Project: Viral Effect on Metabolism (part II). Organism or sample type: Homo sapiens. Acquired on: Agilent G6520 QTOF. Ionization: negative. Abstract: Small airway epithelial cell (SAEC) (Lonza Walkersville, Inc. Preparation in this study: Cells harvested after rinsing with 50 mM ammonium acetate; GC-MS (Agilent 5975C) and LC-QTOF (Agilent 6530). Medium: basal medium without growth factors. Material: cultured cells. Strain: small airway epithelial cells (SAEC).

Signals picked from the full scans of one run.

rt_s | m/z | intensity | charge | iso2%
1694 | 195.032 | 1.2e3 | - | -
1694 | 211.067 | 7.9e2 | - | -
1695 | 352.039 | 1.2e3 | - | -
1695 | 418.253 | 1.1e3 | - | -
1696 | 261.058 | 1.3e3 | - | -
1697 | 191.020 | 1.5e3 | - | -
1697 | 271.025 | 1.5e3 | - | -
1697 | 480.969 | 1.1e3 | - | -
1697 | 286.045 | 9.1e2 | - | -
1697 | 366.054 | 8.6e2 | - | -
1697 | 276.047 | 7.5e2 | - | -
1698 | 351.091 | 1.3e3 | - | -
1698 | 215.036 | 1.1e3 | - | -
1698 | 460.301 | 8.0e2 | - | -
1698 | 257.925 | 8.0e2 | - | -
1698 | 867.003 | 7.6e2 | - | -
1699 | 473.287 | 1.3e3 | - | -
1699 | 345.000 | 1.3e3 | - | -
1699 | 489.296 | 9.5e2 | - | -
1699 | 254.024 | 7.8e2 | - | -
1700 | 255.026 | 1.0e3 | - | -
1701 | 307.011 | 1.4e3 | - | -
1701 | 266.151 | 9.4e2 | - | -
1702 | 334.145 | 1.2e3 | - | -
1704 | 291.101 | 1.1e3 | - | -
1704 | 463.287 | 1.1e3 | - | -
1704 | 196.904 | 9.0e2 | - | -
1704 | 217.102 | 8.2e2 | - | -
1704 | 234.049 | 7.8e2 | - | -
1705 | 345.088 | 1.0e3 | - | -
1705 | 430.247 | 8.8e2 | - | -
1705 | 489.291 | 8.6e2 | - | -
1705 | 608.373 | 8.4e2 | - | -
1706 | 262.074 | 1.2e3 | - | -
1707 | 269.247 | 1.1e3 | - | -
1708 | 583.342 | 8.5e2 | - | -
1708 | 268.153 | 7.7e2 | - | -
1708 | 166.023 | 7.5e2 | - | -
1709 | 404.232 | 8.5e2 | - | -
1710 | 195.033 | 1.2e3 | - | -
1710 | 365.250 | 1.1e3 | - | -
1711 | 271.082 | 1.6e3 | - | -
1711 | 459.306 | 1.3e3 | - | -
1711 | 356.994 | 1.2e3 | - | -
1711 | 417.267 | 8.9e2 | - | -
1711 | 460.305 | 7.4e2 | - | -
1712 | 211.065 | 1.2e3 | - | -
1712 | 609.356 | 1.2e3 | - | -
1712 | 418.249 | 1.1e3 | - | -
1712 | 354.853 | 7.7e2 | - | -
1714 | 391.238 | 9.1e2 | - | -
1714 | 291.109 | 8.2e2 | - | -
1715 | 334.141 | 9.3e2 | - | -
1715 | 112.984 | 8.9e2 | - | -
1715 | 304.169 | 8.8e2 | - | -
1716 | 364.889 | 8.5e2 | - | -
1717 | 599.378 | 1.0e3 | - | -
1717 | 297.150 | 9.3e2 | - | -
1717 | 294.890 | 7.8e2 | - | -
1718 | 494.964 | 1.2e3 | - | -
1718 | 196.995 | 1.1e3 | - | -
1718 | 134.972 | 9.0e2 | - | -
1718 | 908.052 | 8.3e2 | - | -
1719 | 288.913 | 1.5e3 | - | -
1719 | 225.079 | 1.3e3 | - | -
1719 | 530.965 | 8.7e2 | - | -
1720 | 286.048 | 1.0e3 | - | -
1721 | 271.027 | 1.4e3 | - | -
1722 | 196.904 | 9.1e2 | - | -
1724 | 608.381 | 1.1e3 | - | -
1724 | 326.021 | 8.0e2 | - | -
1725 | 196.993 | 1.2e3 | - | -
1725 | 347.013 | 7.6e2 | - | -
1727 | 318.148 | 1.4e3 | - | -
1727 | 176.928 | 8.5e2 | - | -
1727 | 462.275 | 7.7e2 | - | -
1727 | 235.112 | 7.7e2 | - | -
1728 | 383.118 | 8.7e2 | - | -
1728 | 388.814 | 7.5e2 | - | -
1729 | 489.296 | 9.4e2 | - | -
1729 | 361.195 | 9.3e2 | - | -
1729 | 276.048 | 8.5e2 | - | -
1730 | 461.290 | 1.2e3 | - | -
1730 | 463.289 | 8.2e2 | - | -
1731 | 365.109 | 1.1e3 | - | -
1732 | 396.864 | 9.3e2 | - | -
1732 | 304.167 | 8.3e2 | - | -
1732 | 157.032 | 8.1e2 | - | -
1733 | 352.038 | 1.3e3 | - | -
1733 | 116.073 | 9.7e2 | - | -
1733 | 254.139 | 8.9e2 | - | -
1734 | 254.021 | 8.4e2 | - | -
1735 | 215.035 | 1.2e3 | - | -
1736 | 199.170 | 1.3e3 | - | -
1736 | 449.286 | 1.3e3 | - | -
1736 | 365.257 | 1.3e3 | - | -
1736 | 350.112 | 8.9e2 | - | -
1736 | 404.226 | 8.5e2 | - | -
1736 | 605.997 | 8.3e2 | - | -
1737 | 297.154 | 8.6e2 | - | -
1738 | 291.102 | 1.3e3 | - | -
1738 | 418.250 | 1.0e3 | - | -
1738 | 325.184 | 1.0e3 | - | -
1738 | 286.048 | 9.7e2 | - | -
1738 | 272.882 | 8.2e2 | - | -
1739 | 274.879 | 9.8e2 | - | -
1740 | 255.024 | 1.1e3 | - | -
1740 | 304.170 | 8.1e2 | - | -
1740 | 266.148 | 7.6e2 | - | -
1741 | 210.925 | 1.6e3 | - | -
1742 | 435.278 | 1.3e3 | - | -
1742 | 564.346 | 7.6e2 | - | -
1743 | 194.056 | 1.1e3 | - | -
1744 | 214.914 | 8.6e2 | - | -
1744 | 419.249 | 8.5e2 | - | -
1745 | 186.972 | 1.3e3 | - | -
1745 | 365.109 | 9.9e2 | - | -
1745 | 608.384 | 8.9e2 | - | -
1746 | 291.099 | 1.1e3 | - | -
1747 | 196.996 | 1.1e3 | - | -
1747 | 194.980 | 8.8e2 | - | -
1747 | 297.026 | 8.4e2 | - | -
1747 | 316.063 | 8.2e2 | - | -
1747 | 564.339 | 7.8e2 | - | -
1748 | 310.898 | 1.4e3 | - | -
1748 | 609.357 | 9.8e2 | - | -
1748 | 263.098 | 9.4e2 | - | -
1749 | 268.155 | 9.8e2 | - | -
1750 | 195.034 | 1.2e3 | - | -
1750 | 396.858 | 7.9e2 | - | -
1751 | 592.332 | 8.1e2 | - | -
1752 | 234.047 | 1.2e3 | - | -
1752 | 391.241 | 9.9e2 | - | -
1752 | 185.151 | 8.4e2 | - | -
1753 | 463.291 | 9.8e2 | - | -
1753 | 957.964 | 8.3e2 | - | -
1754 | 262.071 | 1.1e3 | - | -
1755 | 365.258 | 1.4e3 | - | -
1755 | 248.050 | 1.1e3 | - | -
1755 | 473.282 | 9.9e2 | - | -
1755 | 325.181 | 9.3e2 | - | -
1755 | 276.048 | 8.8e2 | - | -
1755 | 263.104 | 8.8e2 | - | -
1755 | 350.108 | 7.7e2 | - | -
1756 | 609.351 | 1.1e3 | - | -
1757 | 293.175 | 1.0e3 | - | -
1757 | 234.050 | 8.9e2 | - | -
1758 | 112.986 | 8.5e2 | - | -
1759 | 489.302 | 9.0e2 | - | -
1759 | 289.113 | 7.8e2 | - | -
1760 | 325.185 | 1.4e3 | - | -
1760 | 345.086 | 1.1e3 | - | -
1760 | 211.067 | 9.9e2 | - | -
1760 | 304.171 | 8.0e2 | - | -
1760 | 599.378 | 7.6e2 | - | -
1760 | 254.138 | 7.5e2 | - | -
1761 | 608.379 | 7.8e2 | - | -
1761 | 198.955 | 7.7e2 | - | -
1763 | 271.024 | 1.2e3 | - | -
1763 | 461.292 | 1.1e3 | - | -
1763 | 352.036 | 1.1e3 | - | -
1763 | 565.332 | 7.5e2 | - | -
1763 | 894.947 | 7.5e2 | - | -
1764 | 291.104 | 1.1e3 | - | -
1764 | 473.286 | 1.1e3 | - | -
1764 | 195.033 | 1.0e3 | - | -
1764 | 706.986 | 8.4e2 | - | -
1766 | 475.295 | 7.8e2 | - | -
1766 | 138.019 | 7.4e2 | - | -
1767 | 176.927 | 9.5e2 | - | -
1768 | 215.036 | 1.2e3 | - | -
1769 | 271.083 | 1.6e3 | - | -
1769 | 434.288 | 1.2e3 | - | -
1769 | 192.902 | 8.5e2 | - | -
1769 | 304.168 | 8.1e2 | - | -
1770 | 225.076 | 1.1e3 | - | -
1770 | 435.283 | 9.2e2 | - | -
1771 | 489.292 | 8.4e2 | - | -
1771 | 347.010 | 8.4e2 | - | -
1772 | 288.910 | 1.3e3 | - | -
1772 | 234.921 | 1.3e3 | - | -
1772 | 459.306 | 1.1e3 | - | -
1772 | 435.271 | 9.2e2 | - | -
1772 | 297.030 | 7.6e2 | - | -
1774 | 356.994 | 1.4e3 | - | -
1774 | 286.049 | 1.0e3 | - | -
1774 | 271.017 | 9.8e2 | - | -
1774 | 183.007 | 9.5e2 | - | -
1774 | 185.154 | 7.8e2 | - | -
1774 | 383.117 | 7.8e2 | - | -
1774 | 250.027 | 7.4e2 | - | -
1775 | 347.211 | 8.6e2 | - | -
1775 | 297.148 | 7.7e2 | - | -
1776 | 339.199 | 9.1e2 | - | -
1777 | 365.110 | 1.2e3 | - | -
1777 | 325.184 | 1.1e3 | 1 | -
1777 | 609.356 | 9.6e2 | - | -
1778 | 269.248 | 1.1e3 | - | -
1778 | 361.191 | 7.5e2 | - | -
1778 | 134.976 | 7.5e2 | - | -
1779 | 780.028 | 1.0e3 | - | -
1779 | 402.994 | 7.8e2 | - | -
1779 | 287.101 | 7.5e2 | - | -
1780 | 199.171 | 1.2e3 | - | -
1781 | 286.102 | 1.5e3 | - | -
1781 | 293.179 | 7.7e2 | - | -
1782 | 271.084 | 1.6e3 | - | -
1782 | 125.008 | 8.0e2 | - | -
1783 | 194.935 | 1.6e3 | - | -
1783 | 341.029 | 1.4e3 | - | -
1784 | 307.014 | 1.1e3 | - | -
1784 | 364.887 | 8.2e2 | - | -
1785 | 225.080 | 1.4e3 | - | -
1785 | 297.153 | 8.7e2 | - | -
1785 | 404.234 | 7.4e2 | - | -
1786 | 132.998 | 1.3e3 | - | -
1787 | 194.983 | 9.6e2 | - | -
1787 | 114.928 | 8.9e2 | - | -
1787 | 396.864 | 8.1e2 | - | -
1787 | 592.333 | 7.4e2 | - | -
1789 | 794.949 | 8.3e2 | - | -
1789 | 391.238 | 7.9e2 | - | -
1790 | 459.310 | 1.2e3 | - | -
1790 | 365.253 | 9.9e2 | - | -
1791 | 234.048 | 1.1e3 | - | -
1791 | 339.198 | 8.1e2 | - | -
1792 | 354.854 | 7.6e2 | - | -
1793 | 255.026 | 1.3e3 | - | -
1793 | 262.076 | 1.2e3 | - | -
1793 | 291.102 | 1.1e3 | - | -
1793 | 377.190 | 7.8e2 | - | -
1794 | 297.150 | 8.3e2 | - | -
1795 | 449.282 | 9.1e2 | - | -
1795 | 261.125 | 7.5e2 | - | -
1796 | 344.988 | 1.4e3 | - | -
1796 | 307.014 | 1.1e3 | - | -
1796 | 266.151 | 9.6e2 | - | -
1796 | 691.975 | 7.4e2 | - | -
1797 | 196.995 | 1.0e3 | - | -
1797 | 463.291 | 9.0e2 | - | -
1798 | 263.102 | 1.1e3 | - | -
1798 | 297.028 | 7.9e2 | - | -
1799 | 194.936 | 1.2e3 | - | -
1799 | 448.262 | 1.2e3 | - | -
1799 | 195.035 | 1.1e3 | - | -
1800 | 207.199 | 1.2e3 | - | -
1801 | 234.923 | 1.4e3 | - | -
1801 | 191.023 | 9.2e2 | - | -
1802 | 268.154 | 9.2e2 | - | -
1802 | 293.178 | 8.2e2 | - | -
1802 | 419.238 | 7.8e2 | - | -
1803 | 430.973 | 1.5e3 | - | -
1803 | 476.326 | 8.4e2 | - | -
1805 | 194.986 | 1.0e3 | - | -
1806 | 291.099 | 8.3e2 | - | -
1807 | 310.900 | 1.3e3 | - | -
1808 | 225.079 | 1.4e3 | - | -
1809 | 293.176 | 8.0e2 | - | -
1809 | 418.247 | 7.7e2 | - | -
1810 | 183.006 | 9.5e2 | - | -
1810 | 345.092 | 9.5e2 | - | -
1811 | 366.052 | 7.5e2 | - | -
1812 | 291.102 | 1.2e3 | - | -
1812 | 473.285 | 8.3e2 | - | -
1813 | 286.101 | 1.4e3 | - | -
1813 | 266.152 | 9.4e2 | - | -
1813 | 192.903 | 8.8e2 | - | -
1813 | 176.930 | 7.7e2 | - | -
1814 | 474.291 | 7.7e2 | - | -
1815 | 233.924 | 1.2e3 | - | -
1815 | 463.293 | 8.1e2 | - | -
1816 | 307.010 | 1.4e3 | - | -
1816 | 352.088 | 7.8e2 | - | -
1817 | 132.996 | 1.4e3 | - | -
1817 | 365.261 | 1.2e3 | - | -
1817 | 325.181 | 1.0e3 | - | -
1817 | 269.245 | 9.8e2 | - | -
1817 | 254.139 | 8.0e2 | - | -
1818 | 390.254 | 1.1e3 | - | -
1818 | 473.280 | 1.0e3 | - | -
1819 | 194.936 | 1.4e3 | - | -
1819 | 423.094 | 7.6e2 | - | -
1820 | 194.906 | 1.4e3 | - | -
1820 | 475.294 | 8.7e2 | - | -
1821 | 352.037 | 1.2e3 | - | -
1821 | 186.974 | 1.2e3 | - | -
1821 | 117.001 | 1.1e3 | - | -
1821 | 119.977 | 8.8e2 | - | -
1821 | 591.336 | 8.3e2 | - | -
1821 | 361.191 | 8.0e2 | - | -
1821 | 391.239 | 7.4e2 | - | -
1822 | 435.271 | 7.7e2 | - | -
1822 | 609.359 | 7.5e2 | - | -
1823 | 250.029 | 9.1e2 | - | -
1823 | 449.286 | 8.9e2 | - | -
1823 | 266.150 | 8.1e2 | - | -
1824 | 194.938 | 1.5e3 | - | -
1824 | 351.094 | 1.5e3 | - | -
1824 | 271.027 | 1.2e3 | - | -
1824 | 448.269 | 8.9e2 | - | -
1824 | 236.173 | 7.4e2 | - | -
1825 | 156.949 | 1.1e3 | - | -
1826 | 286.105 | 1.1e3 | - | -
1826 | 383.118 | 8.3e2 | - | -
1826 | 347.005 | 7.5e2 | - | -
1827 | 211.064 | 1.3e3 | - | -
1828 | 459.305 | 8.5e2 | - | -
1828 | 114.925 | 8.2e2 | - | -
1829 | 297.153 | 1.0e3 | - | -
1830 | 473.286 | 9.6e2 | - | -
1831 | 98.952 | 8.3e2 | - | -
1831 | 388.815 | 7.7e2 | - | -
1833 | 344.990 | 1.3e3 | - | -
1833 | 347.009 | 8.6e2 | - | -
1834 | 390.251 | 8.7e2 | - | -
1836 | 418.251 | 1.0e3 | - | -
1837 | 310.902 | 1.3e3 | - | -
1837 | 191.020 | 1.1e3 | - | -
1838 | 262.074 | 1.4e3 | - | -
1838 | 269.248 | 1.0e3 | - | -
1839 | 261.057 | 1.6e3 | - | -
1839 | 480.969 | 1.3e3 | - | -
1839 | 248.050 | 1.3e3 | - | -
1839 | 361.189 | 9.4e2 | - | -
1840 | 258.923 | 1.6e3 | - | -
1840 | 463.291 | 7.7e2 | - | -
1841 | 351.094 | 1.3e3 | - | -
1841 | 344.991 | 1.3e3 | - | -
1842 | 327.015 | 1.6e3 | - | -
1842 | 183.008 | 1.2e3 | - | -
1842 | 220.064 | 1.0e3 | - | -
1842 | 461.288 | 9.6e2 | - | -
1842 | 234.050 | 9.1e2 | - | -
1844 | 297.029 | 7.9e2 | - | -
1844 | 196.906 | 7.5e2 | - | -
1845 | 117.000 | 1.2e3 | - | -
1845 | 234.048 | 9.4e2 | - | -
1846 | 334.143 | 1.2e3 | - | -
1846 | 196.996 | 9.3e2 | - | -
1846 | 580.962 | 8.6e2 | - | -
1847 | 432.263 | 1.3e3 | - | -
1847 | 262.073 | 9.5e2 | - | -
1847 | 339.196 | 8.5e2 | - | -
1849 | 194.937 | 1.5e3 | - | -
1850 | 473.288 | 9.7e2 | - | -
1850 | 287.101 | 7.6e2 | - | -
1851 | 448.264 | 1.2e3 | - | -
1851 | 461.294 | 9.1e2 | - | -
1851 | 234.051 | 8.9e2 | - | -
1851 | 706.995 | 8.7e2 | - | -
1851 | 138.019 | 8.6e2 | - | -
1851 | 354.853 | 7.8e2 | - | -
1852 | 293.177 | 7.8e2 | - | -
1854 | 119.978 | 7.6e2 | - | -
1855 | 341.028 | 1.1e3 | - | -
1856 | 356.996 | 1.0e3 | - | -
1857 | 248.050 | 1.2e3 | - | -
1857 | 196.993 | 7.9e2 | - | -
1860 | 369.100 | 9.3e2 | - | -
1860 | 152.036 | 7.7e2 | - | -
1861 | 119.136 | 1.2e3 | - | -
1861 | 345.088 | 1.0e3 | - | -
1861 | 365.105 | 8.4e2 | - | -
1861 | 297.151 | 7.9e2 | - | -
1862 | 255.024 | 1.1e3 | - | -
1862 | 530.968 | 7.8e2 | - | -
1862 | 435.275 | 7.4e2 | - | -
1864 | 262.074 | 1.1e3 | - | -
1864 | 194.984 | 9.4e2 | - | -
1864 | 984.996 | 8.6e2 | - | -
1865 | 307.012 | 1.4e3 | - | -
1865 | 156.950 | 1.1e3 | - | -
1865 | 316.062 | 8.0e2 | - | -
1865 | 192.901 | 7.6e2 | - | -
1866 | 494.966 | 1.4e3 | - | -
1866 | 183.005 | 1.0e3 | - | -
1866 | 344.993 | 9.3e2 | - | -
1866 | 361.187 | 7.7e2 | - | -
1869 | 461.287 | 1.1e3 | - | -
1869 | 352.856 | 8.6e2 | - | -
1869 | 297.153 | 8.6e2 | - | -
1869 | 404.231 | 8.5e2 | - | -
1869 | 350.112 | 8.1e2 | - | -
1870 | 755.455 | 7.5e2 | - | -
1871 | 225.079 | 1.6e3 | - | -
1871 | 286.047 | 7.8e2 | - | -
1872 | 356.992 | 8.4e2 | - | -
1872 | 196.996 | 7.8e2 | - | -
1874 | 211.064 | 1.3e3 | - | -
1874 | 112.985 | 9.7e2 | - | -
1875 | 286.102 | 1.3e3 | - | -
1876 | 344.988 | 1.2e3 | - | -
1876 | 263.101 | 8.6e2 | - | -
1877 | 414.253 | 1.2e3 | 1 | -
1878 | 261.125 | 7.5e2 | - | -
1879 | 307.012 | 1.3e3 | - | -
1879 | 459.310 | 9.1e2 | - | -
1879 | 204.915 | 7.4e2 | - | -
1880 | 194.906 | 1.1e3 | - | -
1881 | 194.055 | 8.2e2 | - | -
